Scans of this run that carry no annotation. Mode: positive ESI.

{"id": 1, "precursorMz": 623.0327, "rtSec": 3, "msms": [[331.9533, 15], [393.9701, 23], [413.9727, 15], [415.9765, 13], [455.9838, 15], [477.9915, 44], [540.0052, 100], [558.0187, 24], [559.0115, 14], [623.0336, 65]]}

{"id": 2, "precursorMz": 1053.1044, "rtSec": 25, "msms": [[132.0984, 12], [922.0113, 100], [923.0067, 26], [924.0311, 5]]}

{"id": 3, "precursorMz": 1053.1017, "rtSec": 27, "msms": [[112.8969, 8], [132.0973, 6], [204.0573, 7], [226.0427, 6], [693.0690, 5], [763.8796, 8], [922.0079, 100], [923.0117, 19], [924.0338, 10]]}

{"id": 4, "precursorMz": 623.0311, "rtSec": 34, "msms": [[393.9717, 12], [413.9791, 14], [415.9698, 16], [455.9869, 23], [475.9962, 14], [477.9882, 43], [540.0059, 74], [541.0063, 24], [558.0171, 40], [623.0337, 100]]}

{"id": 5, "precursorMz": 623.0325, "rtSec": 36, "msms": [[331.9527, 11], [393.9662, 30], [413.9800, 11], [415.9722, 17], [455.9886, 15], [477.9901, 25], [540.0076, 89], [541.0046, 10], [558.0145, 28], [623.0316, 100]]}

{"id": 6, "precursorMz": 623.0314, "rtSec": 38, "msms": [[391.9734, 10], [393.9694, 13], [415.9746, 10], [455.9862, 14], [475.9941, 18], [477.9878, 35], [540.0092, 69], [541.0102, 10], [558.0165, 39], [623.0327, 100]]}

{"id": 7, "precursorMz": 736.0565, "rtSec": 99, "msms": [[115.0383, 14], [141.0270, 12], [511.8486, 12], [512.7890, 13], [566.3585, 11], [600.4152, 13], [605.7998, 12], [623.8790, 13], [644.0107, 100], [645.0139, 12]]}

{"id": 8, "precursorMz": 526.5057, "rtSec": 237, "msms": [[128.1034, 45], [136.0389, 19], [155.0836, 35], [207.1101, 22], [229.1540, 100], [268.1340, 20], [302.1446, 27], [452.0645, 23], [473.0634, 19], [518.6757, 25]]}

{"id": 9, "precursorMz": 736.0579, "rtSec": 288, "msms": [[115.0397, 15], [120.0795, 15], [123.0405, 13], [197.1238, 13], [346.1599, 14], [382.4355, 13], [387.8424, 14], [435.7195, 15], [644.0120, 100], [645.0149, 19]]}

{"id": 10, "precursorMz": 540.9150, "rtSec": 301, "msms": [[153.0006, 32], [210.0675, 68], [352.9482, 59], [354.9461, 97], [355.9438, 33], [379.0314, 100], [380.0380, 22], [381.0285, 81], [538.9080, 24], [540.9135, 60]]}

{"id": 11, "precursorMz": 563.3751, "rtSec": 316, "msms": [[132.9865, 19], [210.1422, 18], [214.1784, 16], [225.0746, 20], [317.8204, 17], [353.2334, 15], [373.0431, 16], [409.1573, 16], [433.0013, 16], [563.3743, 100]]}

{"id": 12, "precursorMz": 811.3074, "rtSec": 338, "msms": [[75.1068, 7], [247.0594, 7], [286.1309, 8], [327.0511, 7], [409.1713, 8], [425.1368, 100], [426.1382, 21], [427.1411, 12], [655.2470, 6], [743.0221, 7]]}

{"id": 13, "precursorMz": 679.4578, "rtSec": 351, "msms": [[131.0002, 12], [164.9310, 11], [277.1372, 11], [371.2315, 10], [389.1586, 9], [413.1196, 10], [473.1891, 11], [492.7815, 12], [659.0786, 9], [679.4583, 100]]}

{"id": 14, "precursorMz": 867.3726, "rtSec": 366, "msms": [[119.0817, 3], [186.1098, 4], [306.6965, 4], [313.0686, 3], [437.1944, 5], [453.1660, 100], [454.1706, 32], [455.1657, 18], [457.1759, 4], [538.0861, 4]]}

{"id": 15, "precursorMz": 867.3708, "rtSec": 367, "msms": [[246.0698, 4], [437.2010, 10], [453.1685, 100], [454.1717, 21], [454.9815, 4], [455.1681, 13], [460.8517, 4], [573.0869, 4], [605.5801, 4], [606.5687, 4]]}

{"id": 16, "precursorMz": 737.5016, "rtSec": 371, "msms": [[117.0879, 17], [175.1282, 9], [184.0713, 10], [416.2206, 9], [437.1909, 73], [438.1936, 31], [439.2098, 10], [596.1035, 13], [644.0089, 19], [737.5001, 100]]}

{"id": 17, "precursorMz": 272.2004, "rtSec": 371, "msms": [[130.0618, 9], [158.0562, 10], [159.0663, 90], [160.0723, 16], [172.0740, 40], [173.0822, 29], [184.0736, 32], [185.0805, 15], [187.0602, 7], [272.2007, 100]]}

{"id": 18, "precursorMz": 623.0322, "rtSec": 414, "msms": [[373.9612, 14], [415.9713, 18], [455.9844, 17], [475.9861, 14], [477.9931, 28], [540.0095, 85], [541.0043, 17], [558.0117, 22], [559.0153, 13], [623.0320, 100]]}

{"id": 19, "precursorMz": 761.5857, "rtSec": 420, "msms": [[141.0720, 12], [174.0538, 11], [184.0717, 100], [187.1389, 13], [348.0559, 16], [380.9518, 11], [428.2125, 13], [492.3141, 13], [567.3908, 12], [620.5759, 11]]}

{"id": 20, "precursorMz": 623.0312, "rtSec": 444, "msms": [[331.9506, 27], [351.9561, 28], [393.9672, 27], [413.9798, 23], [415.9738, 20], [477.9884, 39], [540.0059, 97], [541.0061, 22], [558.0168, 31], [623.0367, 100]]}

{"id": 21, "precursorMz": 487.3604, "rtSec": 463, "msms": [[210.1192, 12], [273.1113, 11], [274.0023, 14], [292.1338, 11], [357.3289, 12], [365.2065, 11], [371.2563, 11], [413.1721, 13], [431.3113, 14], [487.3605, 100]]}

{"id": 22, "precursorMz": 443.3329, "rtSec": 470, "msms": [[102.0903, 8], [161.0512, 8], [198.0343, 9], [237.1157, 9], [241.2908, 13], [248.3135, 8], [271.2319, 8], [284.2645, 18], [350.2655, 8], [443.3347, 100]]}

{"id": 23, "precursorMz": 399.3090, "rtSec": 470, "msms": [[102.9457, 15], [118.9211, 13], [131.0450, 13], [132.9839, 14], [220.9601, 14], [226.2182, 12], [252.2603, 13], [264.2632, 14], [365.3239, 12], [399.3040, 100]]}

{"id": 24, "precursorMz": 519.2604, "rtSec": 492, "msms": [[136.0478, 12], [179.1149, 14], [236.1405, 16], [307.1096, 23], [359.3307, 12], [363.1731, 13], [459.4615, 15], [461.2742, 13], [473.7470, 12], [519.2593, 100]]}

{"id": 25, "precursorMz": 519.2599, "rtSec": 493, "msms": [[137.1333, 11], [149.0973, 8], [163.0355, 9], [168.9437, 9], [252.0522, 9], [307.1073, 10], [363.1810, 8], [420.2246, 9], [517.3685, 8], [519.2620, 100]]}

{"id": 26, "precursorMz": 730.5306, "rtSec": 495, "msms": [[184.0726, 100], [185.0752, 12], [203.1330, 15], [209.1579, 13], [218.1533, 14], [307.1040, 13], [313.2795, 12], [432.3524, 13], [591.5291, 62], [592.5400, 26]]}

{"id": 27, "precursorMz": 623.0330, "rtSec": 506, "msms": [[311.9474, 22], [352.9391, 13], [455.9862, 25], [475.9952, 17], [477.9933, 44], [478.9922, 13], [540.0051, 100], [541.0081, 20], [558.0119, 22], [623.0298, 90]]}

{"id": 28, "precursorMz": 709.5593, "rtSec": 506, "msms": [[237.1470, 7], [260.1613, 8], [351.2558, 12], [353.2677, 100], [353.3469, 10], [354.2657, 21], [371.2416, 8], [378.2981, 11], [379.2807, 88], [380.2855, 22]]}

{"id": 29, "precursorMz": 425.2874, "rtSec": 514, "msms": [[103.0508, 3], [120.0801, 4], [133.0463, 4], [146.1028, 4], [171.0224, 3], [179.1044, 3], [280.3001, 7], [324.3427, 4], [355.1718, 4], [425.2864, 100]]}

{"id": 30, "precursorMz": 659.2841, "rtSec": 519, "msms": [[87.0393, 11], [101.0565, 10], [186.0770, 11], [217.1678, 11], [234.9780, 12], [377.3016, 11], [528.2767, 10], [582.2477, 10], [639.3129, 10], [659.2885, 100]]}

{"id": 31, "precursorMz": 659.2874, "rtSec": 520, "msms": [[120.9634, 15], [151.1091, 12], [295.2032, 14], [328.2675, 11], [445.3742, 11], [493.9565, 12], [521.4826, 13], [582.2385, 17], [583.2502, 11], [659.2847, 100]]}

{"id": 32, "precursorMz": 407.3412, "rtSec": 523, "msms": [[95.0826, 6], [121.1033, 9], [144.0770, 6], [182.0840, 7], [183.0822, 7], [184.0731, 14], [264.2664, 11], [278.2968, 8], [361.7881, 7], [407.3412, 100]]}

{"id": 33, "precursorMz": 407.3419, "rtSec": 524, "msms": [[120.0077, 10], [124.9953, 17], [171.9804, 10], [182.0826, 23], [183.0838, 11], [184.0692, 13], [247.2469, 10], [264.2713, 20], [293.1303, 10], [407.3411, 100]]}

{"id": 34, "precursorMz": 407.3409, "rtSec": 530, "msms": [[86.0887, 8], [94.0252, 8], [124.9985, 14], [182.0833, 13], [184.0715, 21], [211.0799, 9], [250.1675, 9], [279.1795, 10], [337.1979, 8], [407.3406, 100]]}

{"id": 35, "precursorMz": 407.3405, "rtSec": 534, "msms": [[184.0730, 29], [205.2063, 13], [206.1128, 17], [248.1381, 13], [250.1736, 14], [264.2682, 18], [266.1650, 10], [317.2815, 10], [405.1810, 10], [407.3414, 100]]}

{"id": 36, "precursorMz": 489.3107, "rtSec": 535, "msms": [[107.9858, 15], [135.1153, 17], [267.0226, 50], [268.0264, 20], [307.1109, 15], [323.0839, 48], [324.0844, 17], [380.1564, 18], [487.3587, 23], [489.3125, 100]]}

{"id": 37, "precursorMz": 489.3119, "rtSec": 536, "msms": [[221.1169, 10], [247.2811, 12], [267.0233, 42], [268.0398, 11], [286.8305, 10], [323.0834, 23], [363.1769, 12], [379.1492, 14], [486.4257, 13], [489.3109, 100]]}

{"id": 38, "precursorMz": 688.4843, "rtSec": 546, "msms": [[117.0894, 19], [175.1305, 22], [186.1221, 14], [239.2391, 11], [407.3278, 13], [549.4737, 18], [551.4990, 100], [551.5760, 14], [552.5043, 11], [686.4666, 13]]}

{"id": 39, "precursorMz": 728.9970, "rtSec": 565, "msms": [[175.1307, 27], [184.0719, 100], [233.1748, 24], [244.1652, 22], [331.2181, 17], [589.5191, 27], [591.5372, 68], [592.5464, 29], [634.5756, 19], [728.9951, 30]]}

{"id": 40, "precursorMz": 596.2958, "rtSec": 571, "msms": [[87.0430, 12], [260.1624, 18], [282.2801, 10], [309.3177, 19], [310.3119, 37], [311.2999, 14], [312.3205, 12], [327.3354, 11], [537.3107, 13], [596.2894, 100]]}

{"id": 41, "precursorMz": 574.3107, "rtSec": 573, "msms": [[116.0138, 22], [147.1135, 23], [291.0746, 23], [347.1772, 27], [403.2032, 46], [459.2594, 50], [515.3220, 26], [516.3290, 21], [537.3083, 100], [544.2637, 22]]}

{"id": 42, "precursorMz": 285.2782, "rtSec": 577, "msms": [[97.0994, 14], [123.1155, 13], [130.0639, 14], [146.0598, 23], [147.0694, 20], [175.0619, 100], [186.0547, 44], [187.0590, 22], [188.0664, 31], [202.0890, 19]]}

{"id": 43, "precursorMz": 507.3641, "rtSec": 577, "msms": [[125.1331, 17], [195.0992, 18], [219.1439, 17], [251.1222, 15], [311.2867, 17], [313.2755, 20], [371.1684, 19], [389.3941, 16], [462.3382, 19], [507.3624, 100]]}

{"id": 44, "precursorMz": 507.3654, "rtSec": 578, "msms": [[54.9086, 14], [89.0578, 13], [107.0811, 22], [117.0945, 14], [195.0968, 23], [239.2331, 15], [251.1227, 26], [313.2726, 20], [413.1929, 13], [507.3635, 100]]}

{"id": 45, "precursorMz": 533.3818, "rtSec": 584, "msms": [[155.1086, 12], [195.0975, 20], [282.2857, 22], [347.2296, 11], [418.2062, 13], [418.2732, 11], [495.2849, 14], [530.5689, 12], [531.3961, 30], [533.3795, 100]]}

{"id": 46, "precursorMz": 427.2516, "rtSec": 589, "msms": [[164.9833, 39], [179.0007, 89], [180.9795, 33], [194.9949, 40], [196.9750, 32], [197.0105, 60], [198.9890, 100], [214.9851, 77], [229.0024, 81], [232.9947, 32]]}

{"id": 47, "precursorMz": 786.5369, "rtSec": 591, "msms": [[117.0884, 27], [175.1306, 28], [184.0730, 100], [185.0731, 16], [186.1194, 24], [233.1722, 37], [244.1632, 21], [605.5561, 18], [687.6230, 19], [786.5317, 16]]}

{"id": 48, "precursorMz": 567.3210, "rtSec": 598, "msms": [[282.2804, 59], [283.2803, 38], [299.3029, 19], [310.3121, 52], [327.3403, 49], [328.3360, 22], [425.3952, 25], [426.4048, 21], [564.4547, 19], [567.3195, 100]]}

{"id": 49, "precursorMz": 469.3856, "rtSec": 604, "msms": [[109.1023, 14], [124.1189, 13], [164.0703, 11], [203.0708, 16], [308.3348, 12], [312.2777, 13], [362.2912, 13], [466.4034, 12], [467.5288, 12], [469.3843, 100]]}

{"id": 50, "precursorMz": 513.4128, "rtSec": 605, "msms": [[110.1034, 9], [137.1311, 9], [181.0867, 10], [215.7790, 9], [256.2672, 14], [296.8109, 9], [354.0902, 10], [369.3137, 10], [401.2235, 14], [513.4135, 100]]}

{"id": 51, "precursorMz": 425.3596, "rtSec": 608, "msms": [[46.0606, 7], [77.0296, 9], [137.1357, 7], [169.1015, 7], [177.1623, 8], [242.0143, 7], [291.1664, 8], [381.2662, 7], [423.3520, 8], [425.3575, 100]]}

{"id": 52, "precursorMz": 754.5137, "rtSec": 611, "msms": [[87.0409, 100], [117.0884, 31], [145.0869, 21], [175.1304, 22], [184.0734, 32], [200.1215, 38], [203.1268, 45], [258.1598, 21], [261.1704, 51], [319.2114, 21]]}

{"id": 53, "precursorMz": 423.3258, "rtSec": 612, "msms": [[86.0925, 10], [138.1268, 13], [156.0967, 12], [157.1004, 10], [251.0404, 10], [251.1349, 10], [381.1304, 11], [393.2794, 10], [394.3287, 10], [423.3253, 100]]}

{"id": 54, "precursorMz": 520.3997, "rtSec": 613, "msms": [[136.0715, 17], [149.0945, 28], [190.1202, 27], [232.1362, 22], [250.1417, 100], [251.1725, 28], [296.1454, 27], [462.2825, 17], [504.4376, 17], [520.3934, 28]]}

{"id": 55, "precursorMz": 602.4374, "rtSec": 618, "msms": [[113.0979, 13], [201.7810, 13], [262.2299, 13], [284.2576, 13], [378.1814, 13], [490.3157, 25], [491.3252, 17], [493.2848, 15], [600.4244, 30], [602.4389, 100]]}

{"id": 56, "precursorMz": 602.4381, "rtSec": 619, "msms": [[225.0720, 36], [263.1093, 13], [281.1379, 17], [363.1706, 14], [377.1861, 13], [488.3071, 24], [490.3093, 27], [570.3158, 13], [600.4241, 30], [602.4379, 100]]}

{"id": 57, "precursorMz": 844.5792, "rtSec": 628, "msms": [[117.0895, 100], [175.1302, 58], [186.1240, 53], [200.1214, 21], [233.1755, 48], [244.1650, 35], [258.9153, 21], [302.2026, 17], [603.3959, 18], [844.5863, 27]]}

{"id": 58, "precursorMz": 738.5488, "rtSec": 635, "msms": [[139.1121, 17], [164.0071, 24], [184.0718, 52], [185.0806, 15], [242.2803, 18], [577.5110, 15], [735.4530, 17], [735.6171, 12], [736.4714, 20], [738.5490, 100]]}

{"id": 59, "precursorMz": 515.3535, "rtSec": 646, "msms": [[48.0502, 16], [109.1107, 14], [243.8456, 19], [256.2641, 14], [283.2653, 34], [326.3055, 17], [363.7876, 15], [381.7868, 20], [431.2335, 15], [515.3560, 100]]}

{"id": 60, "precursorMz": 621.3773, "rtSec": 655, "msms": [[89.0615, 25], [313.1786, 56], [331.9549, 31], [393.9657, 29], [455.9868, 31], [477.9831, 46], [540.0049, 100], [553.3879, 47], [558.0141, 65], [619.3704, 57]]}

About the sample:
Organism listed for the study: Homo sapiens
MS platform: maXis
Preparation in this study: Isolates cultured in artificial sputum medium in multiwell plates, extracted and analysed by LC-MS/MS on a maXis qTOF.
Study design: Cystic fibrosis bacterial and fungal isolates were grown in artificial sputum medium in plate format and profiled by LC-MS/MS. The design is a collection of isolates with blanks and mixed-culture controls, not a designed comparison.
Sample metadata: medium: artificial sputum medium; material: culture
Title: CF Strains ASM Media
Repository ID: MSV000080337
